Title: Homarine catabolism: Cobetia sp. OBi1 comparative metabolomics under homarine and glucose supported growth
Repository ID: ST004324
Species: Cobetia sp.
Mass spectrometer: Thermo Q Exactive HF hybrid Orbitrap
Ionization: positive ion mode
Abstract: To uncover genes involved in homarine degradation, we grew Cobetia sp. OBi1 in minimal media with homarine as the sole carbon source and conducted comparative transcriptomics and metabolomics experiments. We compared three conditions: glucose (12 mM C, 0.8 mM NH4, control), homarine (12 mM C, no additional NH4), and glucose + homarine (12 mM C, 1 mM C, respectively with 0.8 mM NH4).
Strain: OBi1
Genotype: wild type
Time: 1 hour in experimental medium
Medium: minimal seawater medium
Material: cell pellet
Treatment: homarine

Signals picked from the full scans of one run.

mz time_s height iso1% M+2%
152.071 539 6.9e3 - -
168.069 540 1.4e4 - -
107.090 540 1.1e4 - -
151.087 540 7.6e3 - -
176.092 541 2.8e4 - -
120.096 541 1.6e4 - -
212.212 541 1.3e4 - -
550.562 541 1.0e4 - -
75.097 541 1.0e4 - -
124.112 543 1.5e4 - -
61.061 543 9.9e3 - -
215.088 543 9.7e3 - -
209.043 544 3.3e4 - -
120.056 544 2.8e4 - -
106.066 544 2.5e4 - -
363.553 544 1.6e4 - -
580.569 544 1.4e4 - -
227.018 544 1.3e4 - -
154.086 544 1.0e4 - -
341.009 544 8.3e3 - -
150.091 544 7.7e3 - -
96.056 545 4.1e4 - -
93.022 545 2.3e4 - -
343.006 545 1.7e4 - -
90.055 545 1.7e4 - -
770.088 545 1.5e4 - -
60.058 546 5.9e4 - -
129.139 546 1.2e4 - -
120.081 546 1.2e4 - -
85.051 546 1.2e4 - -
536.166 546 1.0e4 - -
71.050 546 8.7e3 - -
378.133 547 1.5e4 - -
136.022 547 1.4e4 - -
186.185 547 9.8e3 - -
216.096 547 9.2e3 - -
218.102 548 3.8e4 - -
76.103 548 3.3e4 - -
662.061 548 1.9e4 - -
175.054 548 1.2e4 - -
163.075 548 1.2e4 - -
664.058 548 1.1e4 - -
97.051 548 1.1e4 - -
128.144 548 8.0e3 - -
272.143 548 7.3e3 - -
124.087 549 4.6e4 - -
738.581 549 1.4e4 - -
107.071 549 1.1e4 - -
388.073 549 8.6e3 - -
156.045 550 4.3e4 - -
91.055 550 3.6e4 - -
183.085 550 3.5e4 - -
139.018 550 2.9e4 - -
611.055 550 1.5e4 - -
196.007 550 1.4e4 - -
123.081 550 1.4e4 - -
67.042 550 1.2e4 - -
153.041 551 3.2e4 - -
100.051 551 1.0e4 - -
165.055 552 6.0e4 - -
232.120 552 3.1e4 - -
190.050 552 2.9e4 - -
768.090 552 2.8e4 - -
147.044 552 2.4e4 - -
153.054 552 2.4e4 - -
443.058 552 2.0e4 - -
183.035 552 1.7e4 - -
869.081 552 1.5e4 - -
111.081 552 8.5e3 - -
288.087 553 4.4e4 - -
123.044 553 3.9e4 - -
135.030 553 3.5e4 - -
198.011 553 1.8e4 - -
367.548 553 1.7e4 - -
345.003 553 1.7e4 - -
95.050 554 3.2e4 - -
366.549 554 3.2e4 - -
198.124 554 2.1e4 - -
452.045 554 1.5e4 - -
107.088 554 1.3e4 - -
503.052 555 4.0e4 - -
658.066 555 3.9e4 - -
119.069 555 3.4e4 - -
100.087 555 2.1e4 - -
101.108 555 1.8e4 - -
182.033 555 1.7e4 - -
724.013 555 1.5e4 - -
156.102 555 1.4e4 - -
341.045 556 6.9e4 - -
394.049 556 3.4e4 - -
310.550 556 3.2e4 - -
388.117 556 2.6e4 - -
286.045 556 2.6e4 - -
104.107 556 1.1e4 - -
101.079 557 1.3e4 - -
160.984 558 3.9e4 - -
390.055 558 3.0e4 - -
555.555 558 2.9e4 - -
228.069 558 2.5e4 - -
311.066 558 1.8e4 - -
500.056 558 1.6e4 - -
126.055 559 6.5e4 - -
161.198 559 3.4e4 - -
85.029 559 2.8e4 - -
875.072 559 7.0e4 64 -
871.078 559 5.6e4 - -
306.081 559 3.2e4 - -
161.625 560 7.1e4 - -
722.016 560 3.2e4 - -
93.045 560 2.2e4 - -
558.051 561 5.4e4 - -
364.552 562 4.7e4 - -
766.092 562 3.6e4 - -
321.177 562 2.9e4 - -
366.549 563 5.4e4 - -
603.066 564 7.8e4 - -
161.243 564 4.2e4 - -
84.058 565 7.0e4 - -
230.047 565 4.3e4 - -
82.066 565 3.2e4 - -
658.066 566 7.3e4 - -
392.051 566 5.8e4 - -
710.572 566 4.6e4 - -
227.014 567 7.0e4 - -
141.067 567 6.9e4 - -
714.030 567 5.7e4 - -
394.049 567 4.7e4 - -
60.067 567 3.2e4 - -
105.091 568 6.8e4 - -
169.072 568 6.8e4 - -
98.072 568 4.6e4 - -
98.073 568 3.5e4 - -
716.026 569 6.8e4 - -
73.035 569 5.0e4 - -
124.040 569 4.1e4 - -
660.063 570 7.9e4 - -
722.052 570 4.7e4 - -
472.555 570 4.2e4 - -
270.148 570 4.1e4 - -
105.045 570 4.1e4 - -
662.062 571 4.8e4 - -
142.922 572 7.7e4 - -
313.546 572 7.4e4 - -
495.064 572 5.4e4 - -
610.056 572 5.2e4 - -
105.074 572 3.2e4 - -
90.061 572 6.4e4 - -
712.568 573 7.5e4 - -
722.017 573 5.3e4 - -
711.569 574 7.7e4 - -
551.561 574 7.1e4 - -
870.079 574 6.9e4 - -
469.491 574 2.3e4 - -
232.044 575 7.1e4 - -
874.572 575 2.7e4 - -
93.022 576 4.9e4 - -
556.554 577 3.0e4 - -
314.544 578 3.0e4 - -
389.056 579 7.4e4 - -
715.565 579 7.2e4 68 -
823.068 579 6.8e4 - -
611.055 579 3.2e4 - -
873.574 579 2.5e4 - -
605.563 579 2.1e4 - -
559.051 579 2.0e4 - -
109.076 579 1.8e4 - -
88.087 579 1.4e4 - -
503.051 580 7.3e4 - -
310.550 580 7.1e4 - -
555.556 580 5.3e4 - -
256.082 580 3.9e4 - -
390.055 580 3.8e4 - -
815.079 580 3.3e4 - -
869.080 580 2.9e4 - -
125.082 580 2.8e4 - -
505.049 580 2.7e4 - -
580.561 580 2.1e4 - -
421.549 581 5.9e4 - -
364.552 581 5.9e4 - -
289.041 581 5.5e4 - -
171.092 581 4.2e4 - -
664.060 581 2.4e4 - -
182.165 581 2.2e4 - -
108.081 581 1.7e4 - -
343.042 581 1.3e4 - -
60.058 582 7.8e4 - -
122.097 582 7.0e4 - -
473.554 582 3.8e4 - -
422.547 582 3.8e4 - -
725.050 582 3.3e4 - -
606.561 582 2.4e4 - -
127.087 582 2.1e4 - -
452.046 582 1.8e4 - -
96.064 582 1.5e4 - -
339.547 582 1.3e4 - -
162.112 583 5.0e4 - -
578.562 583 2.7e4 - -
96.056 583 2.1e4 - -
345.003 583 2.0e4 - -
244.058 583 1.8e4 - -
164.136 583 1.6e4 - -
120.056 583 1.5e4 - -
739.577 583 1.4e4 - -
112.051 583 1.3e4 - -
124.039 584 4.6e4 - -
416.557 584 4.3e4 - -
119.069 584 3.4e4 - -
204.106 584 3.1e4 - -
183.035 584 2.8e4 - -
741.098 584 1.4e4 - -
171.077 584 1.3e4 - -
126.066 584 1.3e4 - -
172.152 584 1.2e4 - -
178.986 585 1.7e4 - -
124.076 586 5.0e4 - -
198.011 586 2.3e4 - -
135.102 586 1.7e4 - -
141.139 587 2.1e4 - -
343.006 587 1.6e4 - -
176.128 587 1.5e4 - -
144.138 587 1.4e4 - -
104.107 587 1.4e4 - -
159.149 587 1.4e4 - -
147.121 587 1.2e4 - -
102.067 587 1.1e4 - -
123.080 587 1.0e4 - -
129.102 588 1.4e4 - -
136.076 588 1.1e4 - -
193.134 589 1.6e4 - -
97.084 589 1.3e4 - -
714.029 590 2.7e4 - -
87.056 590 1.9e4 - -
183.113 591 7.1e4 - -
140.011 591 5.0e4 - -
114.111 591 3.9e4 - -
228.069 591 3.2e4 - -
141.102 591 2.5e4 - -
147.055 591 2.3e4 - -
139.050 591 1.7e4 - -
114.055 592 2.2e4 - -
314.135 593 3.7e4 - -
106.053 593 3.4e4 - -
101.108 593 2.7e4 - -
143.154 594 4.3e4 - -
145.062 594 3.4e4 - -
200.032 594 7.8e4 - -
408.126 594 7.0e4 - -
250.051 594 6.9e4 - -
689.243 594 4.8e4 - -
667.263 594 4.8e4 - -
291.022 594 4.3e4 - -
190.050 594 4.1e4 - -
474.073 594 3.6e4 - -
207.074 594 3.1e4 - -
452.091 594 3.1e4 - -
126.055 594 2.6e4 - -
125.107 594 2.5e4 - -
343.295 594 2.2e4 - -
153.090 595 7.2e4 - -
172.061 595 6.3e4 - -
172.116 595 6.0e4 - -
222.014 595 5.4e4 - -
248.061 595 4.6e4 - -
345.115 595 3.7e4 - -
230.248 595 3.4e4 - -
145.063 595 3.2e4 - -
135.047 595 2.8e4 - -
99.058 596 7.6e4 - -
573.125 596 5.8e4 - -
158.165 596 3.7e4 - -
225.207 596 3.6e4 - -
227.011 596 3.2e4 - -
277.199 596 3.0e4 - -
608.416 596 2.5e4 - -
711.227 597 4.0e4 - -
184.181 597 3.9e4 - -
162.020 597 3.5e4 - -
515.005 597 2.8e4 - -
405.064 597 2.5e4 - -
82.066 597 2.2e4 - -
262.035 598 4.3e4 - -
313.143 598 2.8e4 - -
91.055 598 2.2e4 - -
95.069 599 5.2e4 - -
383.083 599 2.9e4 - -
93.041 599 2.5e4 - -
182.165 600 3.0e4 - -
97.065 600 2.0e4 - -
98.072 601 6.7e4 - -
96.056 601 4.9e4 - -
69.045 601 3.6e4 - -
120.056 601 3.3e4 - -
141.139 601 2.3e4 - -
124.039 601 2.0e4 - -
85.051 601 1.7e4 - -
417.128 602 3.5e4 - -
228.022 602 3.0e4 - -
242.223 602 2.5e4 - -
108.081 602 2.0e4 - -
411.072 602 1.7e4 - -
266.099 602 1.5e4 - -
106.075 602 1.4e4 - -
138.066 603 1.9e4 - -
398.994 603 1.7e4 - -
186.076 603 1.4e4 - -
355.934 604 5.9e4 - -
131.082 604 5.0e4 - -
124.087 604 4.9e4 - -
263.999 604 3.2e4 - -
204.087 604 3.2e4 - -
272.143 604 1.8e4 - -
380.005 604 1.4e4 - -
392.288 604 9.8e3 - -
183.074 605 4.2e4 - -
86.097 605 2.9e4 - -
275.124 605 2.7e4 - -
134.081 605 1.9e4 - -
117.114 605 1.8e4 - -
144.138 605 1.6e4 - -
155.087 605 1.4e4 - -
297.106 605 1.2e4 - -
217.107 605 1.0e4 - -
136.971 605 8.8e3 - -
137.107 605 7.8e3 - -
112.112 605 7.2e3 - -
205.056 606 1.0e4 - -
114.559 606 9.7e3 - -
228.232 606 8.4e3 - -
164.029 607 6.2e4 - -
82.945 607 3.2e4 - -
171.074 607 1.5e4 - -
261.121 608 2.5e4 - -
198.043 608 1.4e4 - -
188.128 608 8.2e3 - -
231.970 608 7.8e3 - -
85.040 608 7.3e3 - -
127.073 609 6.5e4 - -
111.067 609 3.2e4 - -
129.041 609 2.6e4 - -
157.097 609 1.2e4 - -
324.077 609 9.9e3 - -
152.071 609 8.2e3 - -
122.060 609 7.8e3 - -
363.117 609 7.6e3 - -
182.067 609 7.0e3 - -
80.948 610 7.4e4 - -
142.097 610 2.4e4 - -
189.985 610 2.0e4 - -
96.922 610 1.8e4 - -
205.068 610 1.8e4 - -
292.035 610 1.4e4 - -
116.127 610 9.4e3 - -
186.197 610 8.8e3 - -
131.162 610 6.9e3 - -
182.033 611 1.7e4 - -
155.054 611 1.2e4 - -
182.048 611 1.2e4 - -
385.099 611 1.1e4 - -
144.081 611 1.0e4 - -
168.003 611 9.1e3 - -
151.035 611 8.7e3 - -
154.086 611 7.8e3 - -
147.074 612 3.4e4 - -
354.051 612 1.8e4 - -
148.097 613 4.2e4 - -
226.107 613 7.9e3 - -
382.130 614 1.9e4 - -
233.063 614 1.1e4 - -
98.919 614 8.0e3 - -
117.139 614 7.3e3 - -
154.025 614 7.3e3 - -
305.084 614 7.2e3 - -
261.145 615 3.5e4 - -
97.084 615 1.3e4 - -
332.076 615 9.5e3 - -
130.123 615 7.9e3 - -
244.264 615 7.5e3 - -
100.051 616 9.1e3 - -
810.133 617 2.8e4 33 -
834.120 617 2.0e4 - -
190.045 617 1.2e4 - -
315.301 617 8.6e3 - -
125.038 618 2.8e4 - -
191.103 618 1.0e4 - -
338.056 618 9.2e3 - -
128.071 619 5.0e4 - -
354.099 619 3.0e4 - -
384.978 619 9.0e3 - -
348.070 619 8.2e3 - -
121.975 619 8.2e3 - -
116.144 619 7.6e3 - -
132.056 619 7.5e3 - -
124.044 620 1.1e4 - -
357.099 620 8.6e3 - -
170.129 620 7.6e3 - -
103.131 620 7.1e3 - -
301.083 623 1.0e4 - -
189.020 623 9.2e3 - -
101.060 623 8.5e3 - -
137.107 623 7.2e3 - -
